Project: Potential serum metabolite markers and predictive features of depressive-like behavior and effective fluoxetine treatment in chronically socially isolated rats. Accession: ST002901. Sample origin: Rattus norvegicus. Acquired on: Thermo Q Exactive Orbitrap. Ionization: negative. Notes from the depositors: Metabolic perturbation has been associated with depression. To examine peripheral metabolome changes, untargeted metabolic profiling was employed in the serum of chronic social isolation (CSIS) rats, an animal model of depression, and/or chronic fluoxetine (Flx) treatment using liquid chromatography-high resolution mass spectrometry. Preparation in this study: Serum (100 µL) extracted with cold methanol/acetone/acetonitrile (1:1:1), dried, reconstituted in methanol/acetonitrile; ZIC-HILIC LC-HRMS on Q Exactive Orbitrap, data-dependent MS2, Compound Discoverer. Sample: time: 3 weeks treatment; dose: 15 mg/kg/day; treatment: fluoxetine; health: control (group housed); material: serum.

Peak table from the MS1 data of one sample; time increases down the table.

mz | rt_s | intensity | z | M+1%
111.0214 | 121 | 5.1e5 | - | -
117.0263 | 121 | 4.3e5 | - | -
216.9448 | 121 | 3.8e5 | - | -
91.0043 | 121 | 3.7e5 | - | -
231.0334 | 121 | 3.5e5 | - | -
152.9874 | 121 | 3.2e5 | - | -
192.9818 | 121 | 2.3e5 | - | -
116.9870 | 121 | 2.3e5 | - | -
324.0004 | 121 | 2.1e5 | - | -
243.0332 | 121 | 1.9e5 | - | -
117.0146 | 121 | 1.7e5 | - | -
117.0339 | 121 | 1.4e5 | - | -
191.9980 | 121 | 1.4e5 | - | -
353.0333 | 121 | 1.3e5 | - | -
258.0442 | 121 | 1.2e5 | - | -
73.0130 | 121 | 1.1e5 | - | -
373.1323 | 121 | 8.8e4 | - | -
80.9654 | 121 | 7.4e4 | - | -
289.0382 | 121 | 7.3e4 | - | -
429.1948 | 121 | 6.1e4 | - | -
89.0322 | 121 | 6.1e4 | - | -
279.0000 | 121 | 5.5e4 | - | -
73.0457 | 121 | 5.3e4 | - | -
276.0179 | 121 | 5.2e4 | - | -
73.0221 | 121 | 4.6e4 | - | -
263.0228 | 121 | 3.3e4 | - | -
233.1546 | 121 | 3.2e4 | - | -
257.0280 | 124 | 4.5e5 | - | -
172.9555 | 124 | 3.2e5 | - | -
73.0319 | 124 | 2.6e5 | 1 | 11
247.0282 | 124 | 2.1e5 | - | -
73.0325 | 124 | 1.5e5 | - | -
274.0391 | 124 | 1.1e5 | - | -
99.0097 | 124 | 8.3e4 | - | -
73.0466 | 124 | 7.2e4 | - | -
236.0962 | 124 | 7.0e4 | - | -
482.2941 | 124 | 6.6e4 | - | -
73.0238 | 124 | 6.5e4 | - | -
73.0335 | 124 | 6.1e4 | - | -
93.0101 | 124 | 5.8e4 | - | -
261.0425 | 124 | 5.6e4 | - | -
257.9474 | 124 | 3.9e4 | - | -
273.0017 | 124 | 3.8e4 | - | -
213.0385 | 124 | 3.5e4 | - | -
169.0490 | 124 | 3.4e4 | - | -
173.9556 | 124 | 2.5e4 | - | -
339.1997 | 124 | 2.3e4 | - | -
73.0268 | 127 | 7.6e4 | - | -
278.9233 | 127 | 3.2e4 | - | -
260.0596 | 127 | 2.7e4 | - | -
320.1171 | 130 | 9.3e4 | 1 | 20
653.3018 | 130 | 6.9e4 | - | -
173.0270 | 130 | 4.5e4 | - | -
74.0249 | 133 | 2.0e5 | - | -
190.0365 | 133 | 1.5e5 | - | -
201.9976 | 133 | 5.6e4 | - | -
309.0072 | 133 | 5.4e4 | - | -
361.1502 | 133 | 5.2e4 | - | -
162.0240 | 133 | 4.4e4 | - | -
187.0620 | 133 | 2.3e4 | - | -
114.9377 | 133 | 2.3e4 | - | -
146.9671 | 133 | 1.4e4 | - | -
158.0083 | 133 | 1.4e4 | - | -
180.8797 | 137 | 2.5e5 | - | -
216.9815 | 137 | 1.9e5 | - | -
137.0255 | 137 | 1.4e5 | - | -
144.0313 | 137 | 1.2e5 | - | -
158.9020 | 137 | 8.4e4 | - | -
333.1553 | 137 | 4.4e4 | - | -
231.0682 | 137 | 4.4e4 | - | -
249.0804 | 137 | 4.0e4 | - | -
149.0254 | 137 | 3.8e4 | - | -
251.0231 | 137 | 2.6e4 | - | -
155.9076 | 137 | 2.5e4 | - | -
100.0050 | 137 | 2.4e4 | - | -
280.9205 | 137 | 2.2e4 | - | -
246.0982 | 137 | 1.8e4 | - | -
176.0030 | 137 | 1.8e4 | - | -
121.0056 | 137 | 1.7e4 | - | -
96.9611 | 140 | 1.9e5 | - | -
190.0517 | 140 | 6.9e4 | - | -
105.9616 | 140 | 2.7e4 | - | -
135.0464 | 143 | 2.8e5 | - | -
298.9784 | 143 | 2.8e5 | - | -
171.0131 | 143 | 2.6e5 | - | -
193.0181 | 143 | 8.4e4 | - | -
248.0235 | 143 | 6.4e4 | - | -
216.0880 | 143 | 3.0e4 | - | -
206.9973 | 143 | 3.0e4 | - | -
89.0075 | 143 | 2.1e4 | - | -
261.0787 | 143 | 1.6e4 | - | -
217.0528 | 146 | 3.7e5 | - | -
251.0595 | 146 | 3.1e5 | - | -
134.8959 | 146 | 2.1e5 | - | -
215.1044 | 146 | 2.1e5 | - | -
311.0230 | 146 | 1.2e5 | - | -
119.0515 | 146 | 1.1e5 | - | -
216.0565 | 146 | 9.4e4 | - | -
229.1195 | 146 | 9.2e4 | - | -
165.0412 | 146 | 9.0e4 | - | -
